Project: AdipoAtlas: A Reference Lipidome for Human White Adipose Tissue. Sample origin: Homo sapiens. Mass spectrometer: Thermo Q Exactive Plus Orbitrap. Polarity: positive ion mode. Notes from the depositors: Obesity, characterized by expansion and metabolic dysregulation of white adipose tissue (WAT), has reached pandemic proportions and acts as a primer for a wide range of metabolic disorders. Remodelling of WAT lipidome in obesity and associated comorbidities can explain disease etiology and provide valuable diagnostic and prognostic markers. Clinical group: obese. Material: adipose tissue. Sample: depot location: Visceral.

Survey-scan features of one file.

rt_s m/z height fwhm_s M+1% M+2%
444 158.154 5.4e5 9 - -
444 151.098 3.0e6 7 - -
444 165.051 1.9e6 9 - -
444 167.093 9.7e5 6 - -
444 211.013 8.7e5 8 - -
444 789.685 7.8e5 6 51 13
444 184.145 6.1e5 5 - -
447 761.653 7.3e5 5 - -
448 833.651 2.5e6 2 58 -
448 157.975 2.5e6 2 - -
448 562.344 1.7e6 3 53 -
448 159.970 1.0e6 9 - -
448 158.973 5.4e5 9 - -
449 165.077 2.2e6 5 - -
449 161.082 1.9e6 3 - -
450 151.098 2.9e6 6 - -
450 153.114 2.8e6 4 - -
450 165.114 1.7e6 6 - -
450 175.098 1.3e6 3 - -
450 167.093 1.1e6 6 - -
450 851.641 7.5e5 7 51 -
450 835.666 3.1e6 2 50 14
450 186.995 1.9e6 4 - -
450 733.622 1.6e6 2 62 15
450 833.650 1.6e6 2 51 -
450 426.319 1.2e6 2 70 -
450 827.700 8.6e5 2 57 -
450 540.331 8.5e5 2 - -
450 809.653 7.9e5 2 - -
450 425.312 7.5e5 2 - -
450 194.140 5.4e5 3 - -
450 562.845 5.4e5 2 - -
453 827.700 1.3e6 2 - -
453 807.635 8.8e5 2 - -
453 810.656 6.7e5 2 - -
453 821.651 6.5e5 2 51 -
453 841.716 5.6e5 2 - -
453 837.674 5.4e5 2 - -
453 175.985 6.8e5 2 - -
453 180.978 6.2e5 2 - -
453 783.638 4.9e5 2 57 -
454 231.116 2.0e6 5 - -
455 165.077 2.2e6 3 - -
455 161.082 2.1e6 3 - -
455 179.093 1.8e6 2 - -
455 175.098 1.1e6 2 - -
455 177.077 6.0e5 3 - -
455 188.093 5.8e5 3 - -
455 214.085 5.4e5 15 - -
455 166.098 5.3e5 3 11 -
455 200.093 4.9e5 3 - -
455 151.098 2.5e6 4 - -
455 833.650 5.7e5 3 - -
456 181.028 3.6e6 2 - -
456 835.666 2.5e6 5 - -
456 159.970 9.7e5 4 - -
456 184.073 9.6e5 3 - -
456 707.597 9.2e5 5 13 -
456 175.985 7.6e5 4 - -
456 180.978 6.9e5 2 - -
456 426.821 6.3e5 5 - -
456 412.304 5.3e5 5 - -
458 157.975 2.7e6 4 - -
458 151.098 1.8e6 3 - -
458 540.330 1.2e6 4 48 -
458 783.638 1.1e6 5 49 -
458 158.013 1.0e6 3 - -
458 727.572 6.3e5 5 50 -
458 158.973 5.0e5 4 - -
458 413.312 4.9e5 3 67 -
458 773.653 3.5e6 2 46 13
458 809.651 1.9e6 2 46 -
458 184.073 1.8e6 3 - -
458 836.669 1.3e6 5 48 -
458 737.641 9.8e5 2 - -
458 807.635 9.5e5 5 55 -
458 199.999 8.5e5 4 - -
458 771.637 8.4e5 4 41 -
458 827.700 8.0e5 5 - -
458 781.620 7.6e5 2 - -
458 677.559 7.2e5 6 - -
458 167.129 6.7e5 5 - -
458 211.012 6.7e5 4 - -
458 199.039 6.4e5 4 - -
460 186.995 6.0e5 10 - -
460 222.005 6.0e5 7 - -
461 774.656 1.7e6 3 - -
461 165.051 1.5e6 5 7 -
461 781.619 1.5e6 4 45 -
461 831.694 5.8e5 3 56 -
461 388.800 5.5e5 3 - -
462 180.978 7.2e5 4 - -
463 753.588 2.5e6 2 43 9
463 745.621 2.4e6 4 45 -
463 562.343 1.6e6 5 56 -
463 751.572 8.1e5 4 46 -
463 584.356 6.2e5 2 - -
465 175.098 1.1e6 4 - -
466 181.028 3.7e6 4 - -
466 268.998 8.9e5 4 - -
466 562.845 5.7e5 6 48 -
467 717.590 3.7e6 4 40 11
467 184.073 3.1e6 3 - -
467 157.975 2.4e6 5 - -
467 200.997 2.0e6 6 - -
467 741.530 8.9e5 3 - -
467 159.970 8.5e5 5 - -
467 158.012 7.8e5 5 - -
467 363.162 6.8e5 3 - -
467 175.985 6.7e5 3 - -
467 723.539 5.8e5 3 - -
467 727.561 5.8e5 3 - -
467 211.012 5.6e5 6 - -
468 231.116 1.8e6 5 - -
469 815.699 3.6e6 2 51 13
469 371.264 2.2e6 4 43 -
469 391.777 1.5e6 2 40 -
469 801.684 1.4e6 2 52 -
469 741.530 1.3e6 2 35 -
469 722.548 1.2e6 2 75 -
469 723.539 1.0e6 2 55 -
469 584.356 9.9e5 2 54 -
469 738.646 9.1e5 2 - -
469 370.256 6.1e5 2 46 -
470 400.764 6.1e5 3 45 -
470 151.098 2.0e6 4 - -
470 175.098 1.4e6 2 - -
470 188.093 6.9e5 3 - -
471 179.093 1.9e6 2 - -
471 216.086 2.3e6 3 - -
472 787.668 2.9e6 2 47 13
472 200.997 2.3e6 4 - -
472 428.373 2.1e6 2 28 -
472 427.361 2.0e6 4 - -
472 358.207 2.0e6 2 - -
472 391.777 1.5e6 2 38 -
472 759.636 1.4e6 2 38 -
472 717.590 1.3e6 2 51 -
472 722.547 9.5e5 2 82 -
472 159.970 8.8e5 5 - -
472 729.590 8.5e5 2 57 -
472 723.538 7.3e5 2 54 -
474 151.098 2.7e6 2 - -
474 815.700 2.4e6 3 54 17
474 184.073 2.2e6 2 - -
474 153.114 2.1e6 3 - -
474 165.114 1.5e6 3 - -
474 697.525 1.4e6 3 48 11
474 175.098 1.3e6 2 - -
474 673.528 9.4e5 3 44 -
474 176.093 8.6e5 2 - -
474 192.124 8.5e5 3 - -
474 801.684 7.8e5 3 - -
474 813.684 7.1e5 3 58 -
474 711.541 7.1e5 6 31 -
474 741.530 6.8e5 2 - -
474 204.124 5.0e5 2 - -
474 169.108 5.0e5 5 - -
474 164.128 3.5e6 4 7 -
474 584.357 1.8e6 3 56 -
474 562.343 1.1e6 3 68 -
474 199.999 7.8e5 5 - -
474 186.995 6.2e5 3 - -
476 173.082 4.9e5 2 - -
476 151.098 2.8e6 2 - -
476 787.668 1.1e6 2 48 -
476 697.525 8.6e5 2 - -
476 194.140 5.1e5 3 - -
476 732.609 5.1e5 6 - -
477 157.975 2.3e6 2 - -
477 200.997 2.2e6 2 - -
477 403.361 2.1e6 3 - -
477 669.494 1.6e6 2 32 -
477 424.342 1.5e6 2 32 -
477 165.051 1.4e6 2 - -
477 584.357 1.4e6 2 61 -
477 562.343 1.3e6 2 - -
477 184.073 1.0e6 2 - -
477 258.110 9.6e5 2 - -
477 816.703 9.5e5 2 - -
477 508.376 9.3e5 2 27 -
477 167.129 8.4e5 3 - -
477 180.978 8.2e5 2 - -
477 726.560 8.1e5 3 - -
477 175.985 6.9e5 2 - -
477 199.039 6.7e5 2 - -
477 211.012 6.4e5 2 - -
477 719.570 6.2e5 3 - -
477 158.973 5.1e5 2 - -
477 801.684 4.9e5 2 - -
478 161.082 2.5e6 5 - -
478 165.077 2.4e6 3 - -
478 179.093 1.8e6 5 - -
478 175.098 1.3e6 5 - -
478 177.077 6.6e5 6 - -
478 164.101 5.9e5 5 - -
479 424.342 1.3e6 4 - -
480 151.098 2.6e6 3 - -
480 506.361 1.8e6 5 32 -
480 815.700 1.8e6 6 50 -
